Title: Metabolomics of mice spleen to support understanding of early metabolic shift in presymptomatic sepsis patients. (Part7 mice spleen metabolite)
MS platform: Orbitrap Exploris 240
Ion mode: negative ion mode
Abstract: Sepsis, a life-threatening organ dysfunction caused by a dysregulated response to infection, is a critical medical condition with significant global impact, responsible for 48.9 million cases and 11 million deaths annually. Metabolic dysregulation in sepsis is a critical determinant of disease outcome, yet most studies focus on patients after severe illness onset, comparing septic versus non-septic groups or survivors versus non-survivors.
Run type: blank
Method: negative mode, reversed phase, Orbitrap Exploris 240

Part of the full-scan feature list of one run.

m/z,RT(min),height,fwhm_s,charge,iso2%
167.928,5.43,1.8e5,39,-,-
201.889,5.43,1.3e5,30,-,-
238.875,5.46,1.5e5,86,-,-
195.811,5.46,1.0e5,55,-,-
205.840,5.47,6.0e5,72,-,-
100.934,5.47,2.4e5,16,-,-
209.834,5.47,2.0e5,76,-,-
144.923,5.47,1.1e5,36,-,-
213.915,5.47,1.1e5,40,-,-
228.846,5.47,9.6e4,43,-,-
219.845,5.48,2.5e5,78,-,-
221.842,5.48,1.7e5,76,-,-
197.808,5.48,1.2e5,46,-,-
444.168,5.53,7.2e6,3,1,5
490.174,5.53,4.3e6,3,1,-
317.044,5.53,2.9e6,4,-,-
617.297,5.53,2.1e6,3,-,-
172.122,5.53,2.0e6,3,1,-
231.932,5.53,1.7e6,4,-,-
68.996,5.53,1.4e6,3,-,-
187.942,5.53,1.4e6,4,-,-
318.052,5.53,1.3e6,3,1,5
308.024,5.53,1.1e6,3,1,28
558.161,5.53,9.6e5,3,1,-
434.139,5.53,9.1e5,3,1,30
443.162,5.53,8.0e5,3,-,-
273.055,5.53,7.4e5,3,1,-
400.178,5.53,6.5e5,3,1,-
475.983,5.53,5.8e5,3,1,-
297.995,5.53,5.4e5,3,-,-
461.220,5.53,4.9e5,3,-,-
489.167,5.53,4.8e5,3,-,-
442.173,5.53,4.4e5,3,1,-
512.156,5.53,4.2e5,3,-,-
299.992,5.53,3.6e5,3,1,-
685.285,5.53,3.0e5,3,-,-
326.060,5.53,2.4e5,3,-,-
513.162,5.53,2.4e5,3,1,-
263.026,5.53,2.4e5,3,-,-
488.178,5.53,2.4e5,3,-,-
321.001,5.53,2.0e5,3,-,-
386.040,5.53,2.0e5,3,1,-
359.055,5.53,1.8e5,3,-,-
232.931,5.53,1.8e5,4,-,-
447.177,5.53,1.8e5,3,-,-
315.049,5.53,1.7e5,3,-,-
376.011,5.53,1.7e5,3,-,-
390.150,5.53,1.7e5,3,-,-
298.984,5.53,1.5e5,3,-,-
255.044,5.53,1.5e5,3,-,-
480.145,5.53,1.4e5,3,-,-
188.941,5.53,1.4e5,3,-,-
437.144,5.53,1.4e5,3,-,-
331.030,5.53,1.4e5,3,-,-
591.107,5.53,1.2e5,3,1,-
548.133,5.53,1.2e5,3,1,44
154.089,5.53,1.2e5,3,-,-
171.116,5.53,1.1e5,3,-,-
349.868,5.53,1.1e5,7,1,-
335.043,5.53,1.1e5,3,-,-
766.040,5.53,1.1e5,3,-,-
299.919,5.53,9.8e4,5,-,-
307.016,5.54,6.5e5,4,-,-
363.050,5.54,3.9e5,3,1,-
385.032,5.54,2.3e5,5,-,-
296.987,5.54,2.1e5,4,-,-
463.983,5.54,1.9e5,5,-,-
316.038,5.54,1.9e5,3,-,-
309.013,5.54,1.9e5,3,-,-
557.154,5.54,1.4e5,3,-,-
638.916,5.54,1.4e5,3,1,-
160.842,5.56,5.7e5,8,1,100
126.881,5.56,3.6e5,8,-,-
128.878,5.56,2.5e5,5,-,-
164.836,5.56,2.1e5,5,-,-
239.903,5.56,1.8e5,97,-,-
256.955,5.56,1.4e5,5,-,-
205.840,5.61,6.8e5,85,-,-
161.850,5.61,2.7e5,85,-,-
197.902,5.61,2.7e5,37,-,-
197.808,5.61,1.5e5,50,-,-
187.873,5.61,1.4e5,79,-,-
119.907,5.61,1.2e5,5,-,-
165.844,5.61,1.0e5,71,-,-
129.867,5.63,1.6e5,94,-,-
231.871,5.63,1.2e5,90,-,-
215.869,5.64,1.7e6,102,1,1
125.873,5.64,1.7e6,103,-,-
127.870,5.64,1.0e6,102,-,-
207.837,5.64,6.6e5,84,1,35
219.863,5.64,2.0e5,99,-,-
195.811,5.64,9.9e4,50,-,-
229.874,5.73,2.9e5,91,-,-
221.842,5.74,2.0e5,80,-,-
133.907,5.77,1.2e5,110,-,-
283.856,5.77,9.7e4,66,-,-
68.996,5.79,5.9e5,9,-,-
656.715,5.81,1.2e5,36,-,-
511.793,5.81,1.2e5,36,-,-
217.866,5.82,1.1e6,101,-,-
223.902,5.94,1.1e5,68,-,-
213.873,5.96,1.0e5,92,-,-
219.845,5.97,2.8e5,82,-,-
172.830,6.14,9.9e4,83,-,-
187.861,6.17,2.0e5,88,-,-
316.801,6.21,1.0e5,83,-,-
238.858,6.21,9.9e4,51,-,-
100.934,6.27,3.9e5,15,-,-
145.931,6.28,1.3e6,21,-,-
129.936,6.28,2.5e5,6,-,-
301.914,6.30,1.8e5,3,-,-
311.943,6.30,1.7e5,3,-,-
293.885,6.30,1.2e5,15,-,-
303.913,6.30,1.0e5,8,-,-
100.934,6.33,3.8e5,9,-,-
163.847,6.33,2.5e5,84,-,-
189.858,6.35,1.4e5,85,-,-
68.996,6.36,8.0e5,37,-,-
168.836,6.36,1.2e5,85,-,-
170.833,6.38,1.5e5,86,-,-
145.931,6.46,1.3e6,10,-,-
123.878,6.46,1.1e5,93,-,-
213.964,6.47,9.8e4,4,-,-
172.868,6.49,2.2e5,113,-,-
68.996,6.50,8.3e5,8,-,-
145.931,6.63,1.3e6,46,-,-
279.905,6.70,1.3e5,63,-,-
228.846,6.71,1.6e5,78,-,-
185.845,6.75,2.0e5,43,-,-
121.029,6.76,1.0e5,4,-,-
100.934,6.77,8.6e5,3,-,-
230.843,6.77,1.2e5,79,-,-
235.858,6.77,1.0e5,62,-,-
68.996,6.79,8.8e5,16,-,-
186.114,6.84,3.6e5,3,1,-
170.871,6.85,3.6e5,98,-,-
236.979,6.85,9.7e4,4,-,-
183.848,6.90,2.9e5,61,-,-
289.141,6.91,1.3e5,3,-,-
68.996,6.92,9.6e5,9,-,-
233.861,6.93,1.5e5,70,-,-
68.996,7.00,1.1e6,10,-,-
173.082,7.02,3.5e5,3,-,-
244.985,7.03,2.3e5,4,-,-
180.989,7.03,9.7e4,5,-,-
68.996,7.13,1.1e6,3,-,-
68.996,7.17,1.0e6,3,-,-
149.887,7.17,2.2e5,46,-,-
239.093,7.20,1.2e5,3,-,-
138.020,7.24,8.9e5,3,1,-
298.943,7.24,4.6e5,3,-,-
211.098,7.24,1.2e5,3,-,-
183.005,7.25,1.2e5,3,-,-
309.963,7.27,2.1e5,3,-,-
299.934,7.27,1.6e5,3,-,-
187.098,7.28,1.7e6,3,1,-
339.956,7.29,1.6e5,3,-,-
145.931,7.31,1.1e6,7,-,-
171.103,7.33,4.0e5,3,1,-
338.023,7.33,1.9e5,3,-,-
348.051,7.33,1.9e5,3,-,-
100.934,7.35,9.7e5,7,-,-
412.207,7.39,1.4e6,3,1,-
361.209,7.39,7.7e5,3,1,-
344.219,7.39,4.2e5,3,1,-
298.214,7.39,2.7e5,3,-,-
334.190,7.39,2.5e5,3,-,-
253.192,7.39,1.8e5,3,-,-
357.196,7.39,1.1e5,3,-,-
236.096,7.40,1.8e5,3,-,-
385.961,7.40,1.6e5,3,-,-
223.028,7.40,1.0e5,3,-,-
287.198,7.42,1.3e5,3,-,-
100.934,7.43,1.0e6,3,-,-
309.101,7.44,2.6e5,3,-,-
197.963,7.46,1.3e5,84,-,-
68.996,7.49,1.5e6,24,-,-
165.979,7.49,1.5e5,3,-,-
201.113,7.50,3.0e5,3,-,-
228.160,7.56,2.1e5,2,-,-
250.976,7.59,2.4e5,3,-,-
134.988,7.59,1.4e5,3,-,-
100.934,7.60,1.5e6,15,-,-
309.101,7.64,2.3e5,3,-,-
299.198,7.68,2.0e5,3,-,-
215.129,7.69,2.4e5,3,-,-
431.229,7.69,1.1e5,3,-,-
242.176,7.72,1.4e6,3,1,-
413.975,7.73,2.9e5,3,1,-
387.099,7.73,1.8e5,3,-,-
199.134,7.73,1.2e5,3,-,-
281.027,7.75,1.2e5,3,-,-
145.931,7.76,1.8e6,32,-,-
416.208,7.76,1.2e5,3,-,-
68.996,7.77,1.5e6,13,-,-
100.934,7.77,1.4e6,7,-,-
426.968,7.77,9.6e4,3,-,-
462.877,7.82,1.1e5,53,-,-
383.982,7.83,1.1e6,3,1,10
373.953,7.83,4.0e5,3,1,42
